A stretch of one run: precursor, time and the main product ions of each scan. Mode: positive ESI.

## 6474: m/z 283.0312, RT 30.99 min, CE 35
Mass | relative abundance
:-: | :-:
219.0087 | 246
247.2255 | 211
250.9954 | 677
264.2786 | 314
265.3171 | 673
266.2204 | 1009
267.0561 | 10000
268.0931 | 463

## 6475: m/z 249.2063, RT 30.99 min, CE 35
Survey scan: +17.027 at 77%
Mass | relative abundance
:-: | :-:
115.0771 | 3040
117.0863 | 1921
173.0739 | 10000
205.0816 | 4114
206.0664 | 809
208.0955 | 2532
221.0487 | 1497
226.0557 | 722
230.8940 | 1118
232.8874 | 1292

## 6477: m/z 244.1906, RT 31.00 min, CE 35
Mass | relative abundance
:-: | :-:
226.1937 | 10000

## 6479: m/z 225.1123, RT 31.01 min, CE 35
Mass | relative abundance
:-: | :-:
165.0945 | 147
183.0815 | 158
184.0324 | 130
207.1503 | 221
209.0527 | 10000
211.0469 | 668

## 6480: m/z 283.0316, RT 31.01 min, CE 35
Mass | relative abundance
:-: | :-:
177.1572 | 194
208.9024 | 162
218.9757 | 147
247.2199 | 200
250.9796 | 712
264.1166 | 323
265.1701 | 821
266.1013 | 1937
267.0645 | 10000
268.0490 | 342

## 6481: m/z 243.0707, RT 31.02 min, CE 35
Mass | relative abundance
:-: | :-:
155.1212 | 294
165.1135 | 217
169.0664 | 264
193.1181 | 209
197.0300 | 463
201.9543 | 757
207.1039 | 345
222.0534 | 624
225.1246 | 10000
230.8990 | 207

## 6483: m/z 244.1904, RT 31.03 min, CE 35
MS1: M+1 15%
Mass | relative abundance
:-: | :-:
226.1866 | 10000

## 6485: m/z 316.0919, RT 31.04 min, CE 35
Mass | relative abundance
:-: | :-:
202.8618 | 2046
260.8284 | 5430
269.1768 | 2715
269.9860 | 4211
272.2672 | 2286
297.2158 | 7642
298.2803 | 10000
303.3235 | 1675
304.7194 | 5957
306.9940 | 3567

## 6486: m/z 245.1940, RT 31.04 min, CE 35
Mass | relative abundance
:-: | :-:
199.2137 | 114
201.8670 | 130
203.9967 | 239
215.9688 | 519
217.1498 | 219
227.1119 | 10000

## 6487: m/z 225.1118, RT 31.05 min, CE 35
Mass | relative abundance
:-: | :-:
113.0630 | 2876
207.1798 | 182
209.0312 | 10000
211.0722 | 598

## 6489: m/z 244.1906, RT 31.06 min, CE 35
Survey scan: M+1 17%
Mass | relative abundance
:-: | :-:
226.1718 | 10000

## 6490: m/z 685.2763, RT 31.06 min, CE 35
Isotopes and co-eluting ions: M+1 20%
Mass | relative abundance
:-: | :-:
325.2641 | 445
342.1181 | 2761
368.0930 | 441
492.0665 | 214
509.2791 | 366
518.1288 | 10000
667.0326 | 113

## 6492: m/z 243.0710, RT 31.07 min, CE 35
Mass | relative abundance
:-: | :-:
174.1759 | 439
197.2217 | 809
199.0496 | 458
201.9188 | 1235
212.2502 | 430
214.8660 | 685
225.1711 | 10000
228.2079 | 502
230.9783 | 983
234.7508 | 931

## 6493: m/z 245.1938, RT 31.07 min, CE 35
Mass | relative abundance
:-: | :-:
202.8613 | 100
204.0847 | 250
216.1293 | 473
227.1729 | 10000

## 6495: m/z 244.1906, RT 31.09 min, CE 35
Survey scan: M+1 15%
Mass | relative abundance
:-: | :-:
226.1819 | 10000

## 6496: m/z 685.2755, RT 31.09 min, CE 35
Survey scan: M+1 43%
Mass | relative abundance
:-: | :-:
325.2197 | 518
342.2228 | 2849
368.1120 | 397
492.1929 | 111
509.2533 | 211
518.1110 | 10000

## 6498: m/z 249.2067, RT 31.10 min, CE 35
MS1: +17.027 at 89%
Mass | relative abundance
:-: | :-:
115.1133 | 2100
173.1940 | 4331
175.0888 | 1350
203.0947 | 1764
205.0730 | 10000
206.0891 | 2563
208.1574 | 2896
220.8749 | 3975
231.0934 | 1638
233.0663 | 1685

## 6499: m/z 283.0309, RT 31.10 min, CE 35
Mass | relative abundance
:-: | :-:
176.1411 | 116
247.2311 | 157
250.1019 | 117
251.1518 | 653
264.1685 | 273
265.2407 | 818
266.2397 | 1934
267.0376 | 10000
268.1017 | 352
269.0742 | 120

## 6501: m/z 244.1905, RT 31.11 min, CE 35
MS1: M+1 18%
Mass | relative abundance
:-: | :-:
226.1926 | 10000

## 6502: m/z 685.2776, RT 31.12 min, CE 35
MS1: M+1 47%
Mass | relative abundance
:-: | :-:
325.0972 | 472
342.2230 | 2766
368.1904 | 418
492.1411 | 102
509.1990 | 279
518.0927 | 10000
667.1362 | 106

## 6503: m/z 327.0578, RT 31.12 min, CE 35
Mass | relative abundance
:-: | :-:
147.0542 | 1394
163.0027 | 7202
179.0414 | 1025
236.1464 | 1635
236.9236 | 10000
250.8143 | 618
270.1592 | 953
281.0170 | 1608
284.1940 | 886
309.2058 | 1575

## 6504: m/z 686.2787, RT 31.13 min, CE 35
Mass | relative abundance
:-: | :-:
325.1659 | 396
326.1669 | 380
342.1574 | 3315
343.2503 | 1787
368.1191 | 544
369.1359 | 213
509.2288 | 364
510.2545 | 286
518.1536 | 8560
519.1197 | 10000

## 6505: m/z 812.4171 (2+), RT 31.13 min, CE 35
Mass | relative abundance
:-: | :-:
666.9913 | 1040
679.9323 | 1091
680.7618 | 4609
681.5253 | 1521
723.1336 | 1382
736.7460 | 3718
737.5012 | 10000
789.0436 | 3174
1165.5490 | 1119
1166.6095 | 1576

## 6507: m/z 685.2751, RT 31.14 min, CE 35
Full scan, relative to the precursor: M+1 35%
Mass | relative abundance
:-: | :-:
325.2328 | 543
342.1849 | 2773
368.2097 | 403
492.0845 | 207
509.2290 | 246
518.1772 | 10000
667.2147 | 107

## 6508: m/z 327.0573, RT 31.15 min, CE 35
Mass | relative abundance
:-: | :-:
147.0975 | 1171
162.9245 | 8721
179.0654 | 1788
235.9042 | 1140
236.7721 | 10000
250.9256 | 980
270.3353 | 831
281.1041 | 1525
284.1151 | 991
309.1661 | 737

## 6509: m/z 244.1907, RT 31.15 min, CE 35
Mass | relative abundance
:-: | :-:
202.1064 | 397
226.2114 | 10000

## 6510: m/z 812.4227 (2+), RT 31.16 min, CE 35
Mass | relative abundance
:-: | :-:
680.2758 | 2551
681.0656 | 4189
723.5382 | 1445
736.7349 | 3206
737.5239 | 10000
788.8259 | 1740
789.6035 | 1174
802.7365 | 1058
1165.6920 | 1155
1166.6169 | 1411

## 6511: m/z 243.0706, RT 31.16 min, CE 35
Mass | relative abundance
:-: | :-:
137.0990 | 231
156.9830 | 210
183.1399 | 371
197.1610 | 305
201.1551 | 287
201.9673 | 1087
213.2531 | 445
219.8835 | 198
225.1274 | 10000
228.0038 | 249

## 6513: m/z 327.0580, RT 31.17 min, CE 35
Mass | relative abundance
:-: | :-:
146.9996 | 1531
163.0249 | 10000
178.9678 | 2349
233.1857 | 1428
250.9394 | 2101
270.2499 | 2737
281.1191 | 3823
283.0035 | 1361
283.9157 | 2839
309.1377 | 2161

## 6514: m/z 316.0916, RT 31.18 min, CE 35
Mass | relative abundance
:-: | :-:
241.2524 | 1898
242.1287 | 3975
260.9090 | 2566
273.2438 | 1780
275.0920 | 2068
288.0510 | 2708
297.2566 | 7026
298.2094 | 10000
301.0122 | 3679
306.6857 | 1934

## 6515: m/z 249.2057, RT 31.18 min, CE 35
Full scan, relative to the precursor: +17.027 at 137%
Mass | relative abundance
:-: | :-:
115.1192 | 2627
173.0163 | 7603
175.1962 | 1172
204.9863 | 10000
206.0688 | 2058
207.2026 | 952
208.1510 | 3347
220.9423 | 4226
231.0654 | 1721
233.0149 | 1688

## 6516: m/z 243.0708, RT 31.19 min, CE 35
Mass | relative abundance
:-: | :-:
156.9740 | 532
186.0792 | 596
186.9935 | 614
196.8972 | 1348
199.1208 | 417
201.9756 | 2008
222.2252 | 798
225.1802 | 10000
234.2429 | 536
235.2773 | 2343

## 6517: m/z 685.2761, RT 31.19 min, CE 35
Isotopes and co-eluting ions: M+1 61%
Mass | relative abundance
:-: | :-:
307.1510 | 176
325.2337 | 864
342.1302 | 2457
351.0829 | 1141
368.1780 | 555
445.0418 | 134
492.1031 | 962
509.1954 | 365
518.0684 | 10000
666.9456 | 190

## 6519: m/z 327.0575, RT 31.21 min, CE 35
Mass | relative abundance
:-: | :-:
163.0738 | 7129
236.2677 | 3091
236.9023 | 10000
251.0733 | 4175
269.2273 | 2505
270.1887 | 5962
281.0290 | 7407
283.0944 | 3215
284.0475 | 7803
309.1362 | 3638

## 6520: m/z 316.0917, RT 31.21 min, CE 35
Mass | relative abundance
:-: | :-:
261.0731 | 4502
270.0937 | 2233
273.1284 | 2493
274.9592 | 3728
284.1419 | 2233
288.0380 | 2084
297.1804 | 6724
298.2300 | 10000
301.3672 | 1670
307.3693 | 2712

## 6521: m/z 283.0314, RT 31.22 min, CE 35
Mass | relative abundance
:-: | :-:
208.9951 | 147
218.8693 | 171
241.1765 | 113
247.2702 | 179
251.0797 | 622
264.3029 | 158
265.2526 | 584
266.2057 | 1653
267.0686 | 10000
268.0942 | 394

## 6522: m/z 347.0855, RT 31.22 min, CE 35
Mass | relative abundance
:-: | :-:
283.1062 | 2064
301.1001 | 3464
322.0924 | 3066
327.2477 | 2120
328.1905 | 10000
329.2470 | 5220
330.3119 | 2283
331.0822 | 2223
332.0828 | 2072
338.7645 | 2247

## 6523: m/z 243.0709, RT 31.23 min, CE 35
Mass | relative abundance
:-: | :-:
168.9523 | 501
193.0077 | 385
201.9604 | 2382
202.8218 | 404
215.0292 | 404
225.1563 | 10000
226.2158 | 656
228.0482 | 335
235.1567 | 912
235.7610 | 463

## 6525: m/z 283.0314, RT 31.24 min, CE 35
Mass | relative abundance
:-: | :-:
113.0125 | 151
195.1085 | 145
208.8678 | 460
219.0746 | 577
247.1721 | 471
251.0633 | 693
265.2434 | 925
266.3021 | 2346
267.0280 | 10000
268.0552 | 238

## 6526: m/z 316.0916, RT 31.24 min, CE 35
Mass | relative abundance
:-: | :-:
256.1693 | 3132
260.8977 | 6035
273.2277 | 3728
274.3421 | 4426
275.0818 | 4021
279.1111 | 4062
286.2281 | 3188
288.0988 | 3918
297.3396 | 3750
298.1862 | 10000

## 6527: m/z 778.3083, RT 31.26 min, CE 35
Mass | relative abundance
:-: | :-:
500.5407 | 4629
647.9545 | 4170
702.9808 | 10000
713.7003 | 3289
731.8669 | 4314
735.3023 | 3477
742.3584 | 5117
743.5166 | 4680
759.7852 | 7993
760.5368 | 5220

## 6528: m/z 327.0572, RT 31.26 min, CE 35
Mass | relative abundance
:-: | :-:
163.0182 | 6245
179.0504 | 3616
236.9099 | 8164
250.8895 | 5864
269.2183 | 3606
270.1965 | 5854
281.0592 | 10000
283.0159 | 4797
284.1074 | 6729
309.1806 | 8286

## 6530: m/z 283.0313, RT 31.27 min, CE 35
Mass | relative abundance
:-: | :-:
109.1021 | 121
208.9301 | 349
218.8813 | 514
247.1615 | 342
251.1806 | 608
265.1882 | 804
266.1589 | 1051
267.0182 | 10000
268.0800 | 341
268.9200 | 106

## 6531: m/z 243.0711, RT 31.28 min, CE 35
Mass | relative abundance
:-: | :-:
155.1530 | 358
183.1422 | 436
197.1122 | 1030
202.0595 | 1678
207.1181 | 610
215.1965 | 513
219.7922 | 681
225.1740 | 10000
226.0754 | 676
235.1572 | 1306

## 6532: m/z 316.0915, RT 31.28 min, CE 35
Mass | relative abundance
:-: | :-:
244.1556 | 972
261.0121 | 2214
270.0116 | 1108
272.7960 | 1918
273.8322 | 2712
275.1520 | 1724
288.0824 | 3335
293.0985 | 983
297.2572 | 3455
298.1293 | 10000

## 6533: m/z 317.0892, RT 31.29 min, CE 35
Mass | relative abundance
:-: | :-:
207.1222 | 3262
242.7780 | 7041
260.9763 | 4641
271.2417 | 8125
276.0252 | 3062
280.1690 | 5811
289.1791 | 5166
298.6928 | 10000
299.3342 | 9019
300.8561 | 2673

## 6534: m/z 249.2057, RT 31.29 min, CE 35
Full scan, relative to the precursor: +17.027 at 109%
Mass | relative abundance
:-: | :-:
115.0977 | 726
173.1686 | 3091
205.0206 | 10000
206.1467 | 2084
207.9955 | 1316
220.8765 | 2344
223.1041 | 1376
231.1040 | 801
232.9480 | 1910
234.0562 | 876

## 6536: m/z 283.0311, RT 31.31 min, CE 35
Mass | relative abundance
:-: | :-:
218.8375 | 157
247.2028 | 173
249.9801 | 100
251.0566 | 617
254.9762 | 122
265.1501 | 611
266.1461 | 1758
267.0286 | 10000
268.0930 | 300
269.0916 | 134

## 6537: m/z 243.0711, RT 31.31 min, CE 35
Mass | relative abundance
:-: | :-:
151.0003 | 233
165.1155 | 251
196.9775 | 416
198.8695 | 338
200.9138 | 282
202.0232 | 891
215.1210 | 300
225.1766 | 10000
234.1717 | 1080
235.2832 | 643

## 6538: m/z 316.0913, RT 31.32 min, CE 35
Mass | relative abundance
:-: | :-:
226.0700 | 1292
231.2923 | 2368
261.1560 | 1807
274.0781 | 1248
274.9421 | 3984
284.3442 | 1219
288.1684 | 4036
298.3122 | 10000
299.9265 | 1715
303.2686 | 1627

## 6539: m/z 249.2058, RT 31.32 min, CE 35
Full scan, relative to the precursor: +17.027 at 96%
Mass | relative abundance
:-: | :-:
114.9516 | 1464
173.1232 | 6304
205.0569 | 10000
206.0493 | 1731
208.1607 | 2766
220.9694 | 2854
223.0896 | 1442
231.1999 | 1455
233.0836 | 1713
238.9603 | 1697

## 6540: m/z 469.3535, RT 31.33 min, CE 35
Mass | relative abundance
:-: | :-:
298.2307 | 10000
354.8373 | 1404
380.9135 | 682
424.8176 | 1326
426.0184 | 1037
439.0426 | 647
451.0549 | 2549
452.2837 | 1287
453.0768 | 4954
454.0208 | 2788

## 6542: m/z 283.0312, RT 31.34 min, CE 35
Mass | relative abundance
:-: | :-:
208.7724 | 241
219.0332 | 387
247.2900 | 261
251.0241 | 700
255.2368 | 181
264.0547 | 185
265.2557 | 814
266.0839 | 1548
267.0223 | 10000
268.0567 | 328

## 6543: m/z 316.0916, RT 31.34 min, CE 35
Mass | relative abundance
:-: | :-:
260.9738 | 1631
264.7700 | 1581
269.2404 | 1750
274.0832 | 1589
274.7723 | 2786
278.7499 | 1731
280.0891 | 2230
288.2400 | 2888
297.3083 | 7153
298.2987 | 10000

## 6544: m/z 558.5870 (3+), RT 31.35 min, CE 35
Mass | relative abundance
:-: | :-:
456.4922 | 1312
462.3885 | 8345
465.8191 | 1488
471.6750 | 10000
503.5482 | 1339
509.5315 | 1098
537.4623 | 814
546.8937 | 2334
698.1028 | 394
707.0323 | 492

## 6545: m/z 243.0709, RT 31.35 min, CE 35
Mass | relative abundance
:-: | :-:
165.0675 | 513
169.0640 | 778
197.0413 | 513
199.0859 | 605
201.9993 | 2026
211.0832 | 800
215.2562 | 784
225.1213 | 10000
226.0192 | 480
234.8384 | 2354

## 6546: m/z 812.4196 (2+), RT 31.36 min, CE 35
Mass | relative abundance
:-: | :-:
666.6432 | 1313
680.1962 | 2417
681.0104 | 4895
736.8983 | 5874
737.5829 | 10000
788.8316 | 2065
789.5190 | 1079
802.7762 | 1158
1165.5671 | 1305
1166.5378 | 1523

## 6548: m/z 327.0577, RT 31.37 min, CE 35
Mass | relative abundance
:-: | :-:
105.0391 | 346
121.0451 | 452
146.9506 | 1613
163.0284 | 8682
178.9961 | 1307
236.1750 | 1658
236.8564 | 10000
250.9745 | 367
281.0613 | 333
309.2226 | 449

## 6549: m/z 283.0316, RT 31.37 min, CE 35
Mass | relative abundance
:-: | :-:
218.9505 | 129
241.0719 | 124
246.7906 | 116
251.0172 | 478
264.9198 | 596
266.0173 | 1225
266.9970 | 10000
268.0826 | 289
269.0902 | 114

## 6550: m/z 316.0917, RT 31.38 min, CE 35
Mass | relative abundance
:-: | :-:
177.1852 | 3208
180.0655 | 2578
256.0945 | 3271
261.1412 | 2717
265.1313 | 3257
270.1113 | 3069
273.1035 | 5483
288.1524 | 7520
298.2739 | 10000
308.7833 | 3047

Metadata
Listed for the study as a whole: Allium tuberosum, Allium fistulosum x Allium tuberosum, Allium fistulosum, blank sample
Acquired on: LTQ-FT (Thermo Fisher Scientific)
Sample: organism: Allium fistulosum x Allium tuberosum; tissue: leaf; cultivar: Nakamidori
Data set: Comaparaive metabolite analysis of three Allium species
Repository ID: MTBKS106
